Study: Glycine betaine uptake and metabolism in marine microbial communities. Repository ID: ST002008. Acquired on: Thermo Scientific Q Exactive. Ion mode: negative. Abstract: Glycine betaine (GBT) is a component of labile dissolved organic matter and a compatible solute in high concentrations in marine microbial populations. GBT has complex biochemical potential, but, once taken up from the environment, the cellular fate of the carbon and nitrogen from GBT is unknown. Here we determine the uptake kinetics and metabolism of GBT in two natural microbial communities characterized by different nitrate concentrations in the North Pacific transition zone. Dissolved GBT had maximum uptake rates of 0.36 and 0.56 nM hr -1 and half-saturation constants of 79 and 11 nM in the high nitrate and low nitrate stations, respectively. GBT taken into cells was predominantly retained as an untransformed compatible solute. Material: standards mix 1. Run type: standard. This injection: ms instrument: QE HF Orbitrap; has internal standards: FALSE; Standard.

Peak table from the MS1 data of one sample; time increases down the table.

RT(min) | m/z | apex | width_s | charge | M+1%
19.08 | 191.0569 | 1.5e5 | 6 | - | -
19.08 | 120.0192 | 1.5e5 | 8 | - | -
19.08 | 140.0455 | 1.4e5 | 4 | - | -
19.10 | 202.0729 | 2.4e5 | 24 | - | -
19.10 | 138.0299 | 1.9e5 | 5 | - | -
19.10 | 61.0046 | 1.8e5 | 11 | - | -
19.10 | 185.0826 | 1.3e5 | 6 | - | -
19.10 | 138.0187 | 1.1e5 | 20 | - | -
19.13 | 131.0816 | 1.9e5 | 28 | - | -
19.13 | 61.0094 | 1.6e5 | 16 | - | -
19.15 | 96.0555 | 1.8e5 | 22 | - | -
19.15 | 227.8691 | 1.8e5 | 5 | - | -
19.15 | 135.9441 | 1.1e5 | 9 | - | -
19.15 | 108.0555 | 9.9e4 | 11 | - | -
19.16 | 141.0005 | 9.4e4 | 15 | - | -
19.18 | 61.0013 | 7.6e5 | 9 | - | -
19.19 | 61.0359 | 2.5e5 | 30 | - | -
19.19 | 63.9994 | 1.3e5 | 8 | - | -
19.24 | 131.0353 | 6.8e5 | 17 | - | -
19.24 | 118.0401 | 4.7e5 | 4 | - | -
19.24 | 90.0086 | 3.1e5 | 15 | - | -
19.26 | 61.0270 | 2.3e5 | 14 | - | -
19.27 | 339.9043 | 1.5e5 | 41 | - | -
19.29 | 190.0729 | 1.4e5 | 34 | - | -
19.30 | 171.1383 | 1.4e5 | 12 | - | -
19.30 | 123.9010 | 1.4e5 | 32 | - | -
19.30 | 133.9841 | 1.2e5 | 37 | - | -
19.30 | 105.9348 | 1.1e5 | 9 | - | -
19.32 | 206.9521 | 1.2e5 | 12 | - | -
19.32 | 139.0503 | 1.0e5 | 9 | - | -
19.33 | 61.0092 | 1.7e5 | 9 | - | -
19.33 | 72.0079 | 1.6e5 | 19 | - | -
19.33 | 145.0974 | 1.3e5 | 8 | - | -
19.33 | 222.9145 | 9.5e4 | 10 | - | -
19.35 | 140.0456 | 1.6e5 | 18 | - | -
19.35 | 129.0911 | 1.3e5 | 22 | - | -
19.35 | 160.0621 | 9.3e4 | 9 | - | -
19.37 | 60.8695 | 4.5e5 | 4 | - | -
19.37 | 61.0036 | 1.9e5 | 14 | - | -
19.37 | 112.9981 | 1.2e5 | 24 | - | -
19.38 | 88.0028 | 1.3e5 | 24 | - | -
19.38 | 272.9243 | 1.2e5 | 12 | - | -
19.40 | 256.9468 | 1.0e5 | 6 | - | -
19.43 | 60.8695 | 5.8e5 | 4 | - | -
19.44 | 61.0165 | 7.2e5 | 7 | - | -
19.44 | 112.9845 | 1.9e5 | 25 | - | -
19.46 | 66.0085 | 9.2e5 | 5 | - | -
19.46 | 148.0507 | 8.8e5 | 13 | - | -
19.46 | 60.9828 | 8.4e5 | 8 | - | -
19.46 | 82.0286 | 7.5e5 | 7 | - | -
19.46 | 124.0506 | 5.0e5 | 5 | - | -
19.46 | 110.0348 | 4.7e5 | 8 | - | -
19.46 | 65.9972 | 4.2e5 | 7 | - | -
19.46 | 97.0396 | 3.8e5 | 11 | - | -
19.46 | 175.0619 | 3.7e5 | 22 | - | -
19.46 | 152.0457 | 3.0e5 | 11 | - | -
19.46 | 216.0888 | 1.8e5 | 10 | - | -
19.46 | 134.0714 | 1.8e5 | 20 | - | -
19.46 | 123.0188 | 1.6e5 | 9 | - | -
19.46 | 94.0288 | 1.5e5 | 10 | - | -
19.46 | 135.0554 | 1.3e5 | 8 | - | -
19.46 | 108.0555 | 1.2e5 | 17 | - | -
19.48 | 213.0734 | 1.7e5 | 8 | - | -
19.48 | 206.9520 | 1.4e5 | 9 | - | -
19.48 | 76.9688 | 1.3e5 | 25 | - | -
19.51 | 171.1384 | 9.4e4 | 7 | - | -
19.52 | 61.0093 | 1.2e5 | 9 | - | -
19.55 | 60.9786 | 2.0e5 | 43 | - | -
19.55 | 89.0232 | 9.8e4 | 6 | - | -
19.55 | 129.0546 | 8.0e4 | 9 | - | -
19.57 | 88.0028 | 1.2e5 | 11 | - | -
19.57 | 157.0114 | 1.2e5 | 9 | - | -
19.57 | 128.0341 | 1.0e5 | 7 | - | -
19.59 | 80.0105 | 1.1e5 | 16 | - | -
19.60 | 61.0271 | 3.5e5 | 19 | - | -
19.62 | 60.9816 | 4.3e5 | 9 | - | -
19.62 | 96.9686 | 1.1e5 | 11 | - | -
19.63 | 92.0242 | 5.3e5 | 4 | - | -
19.63 | 339.9045 | 1.4e5 | 15 | - | -
19.63 | 100.0029 | 1.2e5 | 7 | - | -
19.65 | 227.8659 | 2.1e5 | 25 | - | -
19.65 | 135.9441 | 9.2e4 | 10 | - | -
19.66 | 133.9841 | 1.1e5 | 34 | - | -
19.70 | 265.9098 | 9.0e4 | 6 | - | -
19.71 | 61.0362 | 2.2e5 | 18 | - | -
19.71 | 280.9056 | 1.7e5 | 9 | - | -
19.71 | 222.9144 | 1.1e5 | 13 | - | -
19.71 | 105.9348 | 9.6e4 | 14 | - | -
19.74 | 138.0187 | 1.1e5 | 32 | - | -
19.76 | 148.0507 | 5.0e5 | 13 | - | -
19.76 | 160.0508 | 1.4e5 | 5 | - | -
19.76 | 227.8702 | 1.2e5 | 11 | - | -
19.77 | 145.0510 | 6.8e5 | 13 | - | -
19.77 | 119.0240 | 1.4e5 | 5 | - | -
19.77 | 114.9351 | 1.2e5 | 18 | - | -
19.77 | 133.0397 | 1.2e5 | 9 | - | -
19.81 | 84.0079 | 1.4e5 | 27 | - | -
19.81 | 85.0283 | 8.1e4 | 8 | - | -
19.84 | 257.9215 | 1.2e5 | 11 | - | -
19.87 | 148.9610 | 2.8e5 | 75 | - | -
19.87 | 173.0825 | 1.3e5 | 11 | - | -
19.87 | 134.9809 | 1.3e5 | 36 | - | -
19.87 | 214.9336 | 1.1e5 | 11 | - | -
19.89 | 61.0038 | 3.2e5 | 5 | - | -
19.89 | 213.0732 | 1.5e5 | 16 | - | -
19.89 | 80.0105 | 1.5e5 | 15 | - | -
19.90 | 165.0186 | 1.1e5 | 13 | - | -
19.92 | 66.0085 | 6.4e5 | 4 | - | -
19.92 | 108.0192 | 3.7e5 | 6 | - | -
19.92 | 65.9972 | 2.5e5 | 23 | - | -
19.92 | 111.0189 | 2.1e5 | 22 | - | -
19.92 | 140.0456 | 1.8e5 | 8 | - | -
19.92 | 72.0079 | 1.7e5 | 8 | - | -
19.92 | 94.0286 | 1.5e5 | 9 | - | -
19.92 | 113.0346 | 1.4e5 | 12 | - | -
19.92 | 123.0190 | 1.3e5 | 10 | - | -
19.92 | 152.0457 | 1.3e5 | 17 | - | -
19.93 | 245.9139 | 1.1e5 | 11 | - | -
19.95 | 146.0714 | 1.3e5 | 15 | - | -
19.95 | 89.0232 | 9.6e4 | 8 | - | -
19.97 | 272.9246 | 1.0e5 | 10 | - | -
19.97 | 134.0715 | 9.6e4 | 6 | - | -
19.98 | 148.0507 | 8.5e5 | 4 | - | -
19.98 | 131.0353 | 6.8e5 | 18 | - | -
19.98 | 122.0349 | 6.8e5 | 12 | - | -
19.98 | 118.0400 | 6.4e5 | 4 | - | -
19.98 | 133.0509 | 4.2e5 | 14 | - | -
19.98 | 162.0666 | 3.0e5 | 4 | - | -
19.98 | 177.0774 | 2.5e5 | 22 | - | -
19.98 | 119.0240 | 2.3e5 | 8 | - | -
19.98 | 137.0347 | 2.2e5 | 23 | - | -
19.98 | 172.0622 | 2.2e5 | 11 | - | -
19.98 | 174.0666 | 2.1e5 | 6 | - | -
19.98 | 166.0615 | 1.8e5 | 17 | - | -
19.98 | 190.0729 | 1.6e5 | 34 | - | -
19.98 | 339.9044 | 1.1e5 | 30 | - | -
19.98 | 116.0244 | 1.1e5 | 11 | - | -
19.98 | 135.0554 | 9.2e4 | 13 | - | -
19.98 | 76.9688 | 9.2e4 | 10 | - | -
20.05 | 140.9646 | 3.3e5 | 172 | - | -
20.08 | 100.0029 | 1.3e5 | 9 | - | -
20.08 | 230.9672 | 8.3e4 | 11 | - | -
20.09 | 145.0510 | 9.0e5 | 10 | - | -
20.09 | 68.0130 | 8.0e5 | 4 | - | -
20.09 | 92.0242 | 7.4e5 | 11 | - | -
20.09 | 136.0506 | 6.6e5 | 6 | - | -
20.09 | 148.0507 | 6.2e5 | 12 | - | -
20.09 | 82.0398 | 5.3e5 | 4 | - | -
20.09 | 134.0350 | 5.3e5 | 13 | - | -
20.09 | 131.0353 | 4.8e5 | 9 | - | -
20.09 | 107.0240 | 4.2e5 | 12 | - | -
20.09 | 130.0400 | 3.6e5 | 9 | - | -
20.09 | 93.0082 | 2.6e5 | 9 | - | -
20.09 | 166.0615 | 2.2e5 | 9 | - | -
20.09 | 187.0618 | 2.1e5 | 18 | - | -
20.09 | 202.0729 | 1.8e5 | 7 | - | -
20.09 | 161.0459 | 1.4e5 | 14 | - | -
20.09 | 152.0456 | 1.3e5 | 10 | - | -
20.11 | 144.0558 | 1.6e5 | 12 | - | -
20.11 | 265.9102 | 1.2e5 | 23 | - | -
20.11 | 172.0621 | 1.0e5 | 8 | - | -
20.11 | 141.0004 | 9.9e4 | 17 | - | -
20.11 | 138.0298 | 8.7e4 | 9 | - | -
20.14 | 138.0662 | 2.8e5 | 10 | - | -
20.14 | 119.0240 | 1.6e5 | 10 | - | -
20.14 | 116.0243 | 1.0e5 | 5 | - | -
20.16 | 61.0358 | 2.5e5 | 36 | - | -
20.16 | 84.0079 | 1.3e5 | 12 | - | -
20.16 | 138.0187 | 1.3e5 | 17 | - | -
20.16 | 199.1697 | 7.9e4 | 9 | - | -
20.17 | 75.9934 | 3.3e5 | 106 | - | -
20.17 | 60.9570 | 2.2e5 | 15 | - | -
20.17 | 100.0392 | 1.4e5 | 32 | - | -
20.17 | 105.9347 | 7.2e4 | 9 | - | -
20.20 | 60.9565 | 3.4e5 | 9 | - | -
20.20 | 227.8685 | 2.1e5 | 8 | - | -
20.20 | 140.0456 | 9.6e4 | 12 | - | -
20.25 | 165.0186 | 9.8e4 | 12 | - | -
20.27 | 60.8695 | 6.6e5 | 10 | - | -
20.27 | 80.0105 | 1.4e5 | 9 | - | -
20.28 | 61.0270 | 2.8e5 | 24 | - | -
20.28 | 129.0546 | 9.0e4 | 7 | - | -
20.31 | 88.0028 | 1.1e5 | 19 | - | -
20.33 | 304.9205 | 1.2e5 | 17 | - | -
20.33 | 222.9145 | 1.0e5 | 15 | - | -
20.38 | 214.0800 | 1.8e5 | 18 | - | -
20.39 | 96.9686 | 1.2e5 | 48 | - | -
20.39 | 257.9211 | 8.4e4 | 9 | - | -
20.41 | 122.0349 | 9.6e5 | 4 | - | -
20.41 | 92.0242 | 9.5e5 | 4 | - | -
20.41 | 148.0507 | 9.4e5 | 4 | - | -
20.41 | 82.0286 | 8.7e5 | 4 | - | -
20.41 | 163.0617 | 8.0e5 | 4 | - | -
20.41 | 134.0349 | 7.2e5 | 6 | - | -
20.41 | 95.0239 | 6.6e5 | 4 | - | -
20.41 | 98.0236 | 6.2e5 | 4 | - | -
20.41 | 107.0239 | 5.9e5 | 5 | - | -
20.41 | 125.0346 | 5.8e5 | 10 | - | -
20.41 | 110.0348 | 4.5e5 | 5 | - | -
20.41 | 121.0397 | 4.4e5 | 5 | - | -
20.41 | 133.0508 | 3.8e5 | 9 | - | -
20.41 | 93.0082 | 2.8e5 | 13 | - | -
20.41 | 173.0461 | 2.7e5 | 16 | - | -
20.41 | 96.0079 | 2.4e5 | 7 | - | -
20.41 | 139.0503 | 2.2e5 | 8 | - | -
20.41 | 150.0300 | 1.9e5 | 7 | - | -
20.41 | 120.0192 | 1.7e5 | 9 | - | -
20.41 | 133.0397 | 1.5e5 | 8 | - | -
20.41 | 127.0502 | 1.4e5 | 10 | - | -
20.41 | 256.9466 | 1.2e5 | 37 | - | -
20.41 | 129.0295 | 1.1e5 | 8 | - | -
20.41 | 105.9348 | 8.8e4 | 10 | - | -
20.42 | 156.9423 | 2.1e5 | 76 | - | -
20.42 | 89.0232 | 8.7e4 | 9 | - | -
20.46 | 227.8687 | 1.7e5 | 11 | - | -
20.47 | 131.0353 | 5.5e5 | 4 | - | -
20.47 | 105.0446 | 4.8e5 | 8 | - | -
20.47 | 177.0775 | 2.9e5 | 14 | - | -
20.47 | 112.9981 | 1.6e5 | 45 | - | -
20.47 | 60.9783 | 1.5e5 | 13 | - | -
20.49 | 121.0508 | 5.8e5 | 5 | - | -
20.49 | 150.0664 | 4.7e5 | 9 | - | -
20.49 | 133.0591 | 2.0e5 | 17 | - | -
20.49 | 89.0133 | 1.8e5 | 9 | - | -
20.49 | 164.0458 | 1.7e5 | 9 | - | -
20.49 | 256.9111 | 1.3e5 | 44 | - | -
20.49 | 123.0189 | 1.2e5 | 17 | - | -
20.50 | 85.0283 | 1.1e5 | 8 | - | -
20.52 | 61.0360 | 2.4e5 | 16 | - | -
20.53 | 96.0080 | 1.6e5 | 18 | - | -
20.55 | 123.9010 | 1.2e5 | 25 | - | -
20.55 | 80.0105 | 9.6e4 | 11 | - | -
20.57 | 222.9147 | 1.2e5 | 12 | - | -
20.58 | 132.9833 | 4.4e5 | 98 | - | -
20.58 | 94.9919 | 2.7e5 | 64 | - | -
20.60 | 265.9103 | 1.7e5 | 74 | - | -
20.60 | 213.0730 | 1.5e5 | 31 | - | -
20.60 | 253.9028 | 1.2e5 | 9 | - | -
20.64 | 76.9902 | 3.9e5 | 143 | - | -
20.66 | 187.0619 | 2.0e5 | 17 | - | -
20.66 | 206.9521 | 1.7e5 | 111 | - | -
20.66 | 93.0082 | 1.7e5 | 13 | - | -
20.66 | 76.9688 | 1.1e5 | 11 | - | -
20.68 | 88.0028 | 1.5e5 | 14 | - | -
20.71 | 96.0556 | 1.4e5 | 9 | - | -
20.71 | 108.0555 | 1.2e5 | 9 | - | -
20.71 | 72.9919 | 9.8e4 | 12 | - | -
20.72 | 60.8695 | 5.2e5 | 8 | - | -
20.72 | 133.0397 | 1.6e5 | 9 | - | -
20.72 | 107.0372 | 1.3e5 | 9 | - | -
20.74 | 101.0344 | 9.4e4 | 10 | - | -
20.76 | 248.9222 | 1.0e5 | 6 | - | -
20.77 | 129.0911 | 1.5e5 | 55 | - | -
20.77 | 89.0232 | 1.4e5 | 11 | - | -
20.77 | 272.9243 | 1.3e5 | 26 | - | -
20.77 | 249.9702 | 1.1e5 | 31 | - | -
20.79 | 256.9110 | 9.8e4 | 8 | - | -
20.80 | 245.9138 | 1.2e5 | 10 | - | -
20.82 | 61.0037 | 3.7e5 | 27 | - | -
20.82 | 173.0824 | 1.4e5 | 15 | - | -
20.82 | 80.9156 | 7.2e4 | 8 | - | -
20.85 | 304.9207 | 8.9e4 | 8 | - | -
20.87 | 132.9833 | 4.0e5 | 45 | - | -
20.87 | 114.9352 | 9.5e4 | 13 | - | -
20.90 | 76.9868 | 1.5e5 | 7 | - | -
20.90 | 134.0714 | 1.2e5 | 6 | - | -
20.90 | 105.9348 | 1.2e5 | 21 | - | -
20.93 | 60.9571 | 2.3e5 | 19 | - | -
20.93 | 94.0035 | 8.7e4 | 6 | - | -
20.96 | 100.0393 | 1.7e5 | 23 | - | -
20.96 | 138.0299 | 1.6e5 | 15 | - | -
20.96 | 191.0571 | 1.2e5 | 6 | - | -
20.96 | 174.0665 | 9.5e4 | 10 | - | -
20.96 | 257.9212 | 8.8e4 | 11 | - | -
20.96 | 154.0614 | 6.3e4 | 8 | - | -
20.98 | 163.0617 | 7.5e5 | 42 | - | -
20.99 | 61.0172 | 7.3e5 | 25 | - | -
20.99 | 121.0509 | 5.7e5 | 21 | - | -
20.99 | 189.0776 | 3.8e5 | 16 | - | -
20.99 | 146.0350 | 2.5e5 | 20 | - | -
20.99 | 198.0780 | 2.3e5 | 12 | - | -
20.99 | 201.0777 | 2.1e5 | 16 | - | -
20.99 | 184.0621 | 1.4e5 | 9 | - | -
20.99 | 193.0725 | 1.4e5 | 9 | - | -
21.01 | 61.0058 | 1.6e5 | 5 | - | -
21.04 | 272.9244 | 1.7e5 | 20 | - | -
21.04 | 160.0622 | 1.4e5 | 15 | - | -
21.05 | 171.0669 | 5.0e5 | 8 | - | -
21.05 | 61.0046 | 2.1e5 | 25 | - | -
21.05 | 173.0825 | 1.6e5 | 11 | - | -
21.05 | 135.0554 | 1.6e5 | 21 | - | -
21.05 | 88.0028 | 1.4e5 | 36 | - | -
21.05 | 96.9686 | 1.1e5 | 9 | - | -
21.07 | 134.0350 | 8.7e5 | 9 | - | -
21.07 | 107.0240 | 8.2e5 | 4 | - | -
21.07 | 131.0353 | 7.9e5 | 8 | - | -
21.07 | 108.0192 | 6.8e5 | 5 | - | -
21.07 | 120.0556 | 6.7e5 | 18 | - | -
21.07 | 175.0619 | 6.3e5 | 7 | - | -
21.07 | 110.0349 | 5.7e5 | 5 | - | -
21.07 | 65.9972 | 5.6e5 | 7 | - | -
21.07 | 130.0400 | 5.2e5 | 32 | - | -
21.07 | 157.0511 | 5.0e5 | 9 | - | -
21.07 | 159.0668 | 5.0e5 | 8 | - | -
21.07 | 150.0664 | 4.9e5 | 32 | - | -
21.07 | 186.0780 | 4.5e5 | 8 | - | -
21.07 | 93.0082 | 4.5e5 | 9 | - | -
21.07 | 138.0663 | 4.0e5 | 4 | - | -
21.07 | 147.0667 | 4.0e5 | 6 | - | -
21.07 | 162.0664 | 3.8e5 | 8 | - | -
21.07 | 187.0619 | 3.6e5 | 9 | - | -
21.07 | 160.0509 | 3.3e5 | 13 | - | -
21.07 | 172.0622 | 3.2e5 | 4 | - | -
21.07 | 166.0614 | 3.1e5 | 10 | - | -
21.07 | 67.0290 | 2.7e5 | 21 | - | -
21.07 | 144.0558 | 2.2e5 | 24 | - | -
21.07 | 216.0888 | 2.1e5 | 12 | - | -
21.07 | 96.0556 | 2.1e5 | 15 | - | -
21.07 | 190.0729 | 2.0e5 | 47 | - | -
21.07 | 205.0727 | 1.8e5 | 13 | - | -
21.07 | 146.0714 | 1.8e5 | 6 | - | -
21.07 | 84.0191 | 1.7e5 | 21 | - | -
21.07 | 123.0189 | 1.7e5 | 11 | - | -
21.07 | 72.9919 | 1.7e5 | 14 | - | -
21.07 | 84.0079 | 1.6e5 | 51 | - | -
21.07 | 108.0556 | 1.4e5 | 16 | - | -
21.07 | 151.0616 | 1.3e5 | 12 | - | -
21.07 | 104.0243 | 1.3e5 | 8 | - | -
21.07 | 165.0774 | 1.1e5 | 15 | - | -
21.07 | 203.0933 | 1.0e5 | 23 | - | -
21.09 | 60.9825 | 7.5e5 | 4 | - | -
21.09 | 76.9687 | 1.2e5 | 11 | - | -
21.10 | 112.9981 | 1.5e5 | 21 | - | -
21.10 | 150.0300 | 1.5e5 | 14 | - | -
21.10 | 89.0133 | 1.2e5 | 12 | - | -
21.10 | 80.9155 | 7.4e4 | 6 | - | -
21.13 | 96.0080 | 2.0e5 | 22 | - | -
21.13 | 120.0192 | 1.3e5 | 23 | - | -
21.13 | 129.0911 | 1.2e5 | 12 | - | -
21.13 | 103.0390 | 9.9e4 | 13 | - | -
21.15 | 60.9791 | 2.0e5 | 21 | - | -
21.15 | 89.0232 | 1.2e5 | 12 | - | -
21.17 | 61.0165 | 8.5e5 | 7 | - | -
21.18 | 61.0012 | 6.9e5 | 6 | - | -
21.20 | 61.0173 | 7.4e5 | 22 | - | -
21.20 | 227.8653 | 2.0e5 | 61 | - | -
21.20 | 190.9744 | 1.8e5 | 69 | - | -
21.23 | 256.9467 | 1.4e5 | 7 | - | -
21.23 | 171.1383 | 1.3e5 | 21 | - | -
21.24 | 60.8695 | 5.7e5 | 6 | - | -
21.24 | 61.0270 | 3.0e5 | 57 | - | -
21.24 | 166.0536 | 9.2e4 | 6 | - | -
21.26 | 191.0570 | 1.8e5 | 14 | - | -
21.26 | 227.8634 | 1.8e5 | 20 | - | -
21.26 | 173.0824 | 1.2e5 | 4 | - | -
21.26 | 123.0189 | 1.1e5 | 5 | - | -
21.29 | 174.0667 | 8.6e4 | 6 | - | -
21.29 | 178.0616 | 8.5e4 | 10 | - | -
21.31 | 228.0890 | 9.0e4 | 9 | - | -
21.32 | 141.0006 | 1.0e5 | 10 | - | -
21.32 | 95.9790 | 8.4e4 | 9 | - | -
21.34 | 61.0048 | 1.7e5 | 12 | - | -
21.37 | 146.0351 | 1.5e5 | 11 | - | -
21.37 | 214.9334 | 1.2e5 | 9 | - | -
21.39 | 61.0270 | 2.6e5 | 7 | - | -
21.39 | 165.0186 | 1.2e5 | 29 | - | -
21.40 | 60.8695 | 5.4e5 | 5 | - | -
21.40 | 101.0344 | 9.5e4 | 8 | - | -
21.43 | 61.0271 | 3.1e5 | 7 | - | -
21.43 | 61.0036 | 2.8e5 | 13 | - | -
21.43 | 60.9786 | 2.8e5 | 8 | - | -
21.43 | 61.0362 | 2.3e5 | 15 | - | -
21.43 | 133.9841 | 1.7e5 | 74 | - | -
21.43 | 188.9538 | 1.3e5 | 26 | - | -
21.45 | 60.9570 | 2.2e5 | 7 | - | -
21.45 | 191.0935 | 1.0e5 | 8 | - | -
21.45 | 184.0622 | 9.3e4 | 12 | - | -
21.46 | 107.0372 | 1.0e5 | 5 | - | -
21.48 | 120.0556 | 3.6e5 | 8 | - | -
21.48 | 185.0823 | 9.3e4 | 9 | - | -
21.50 | 60.8696 | 4.5e5 | 4 | - | -
21.51 | 146.0714 | 1.2e5 | 6 | - | -
21.53 | 121.0395 | 5.2e5 | 3 | - | -
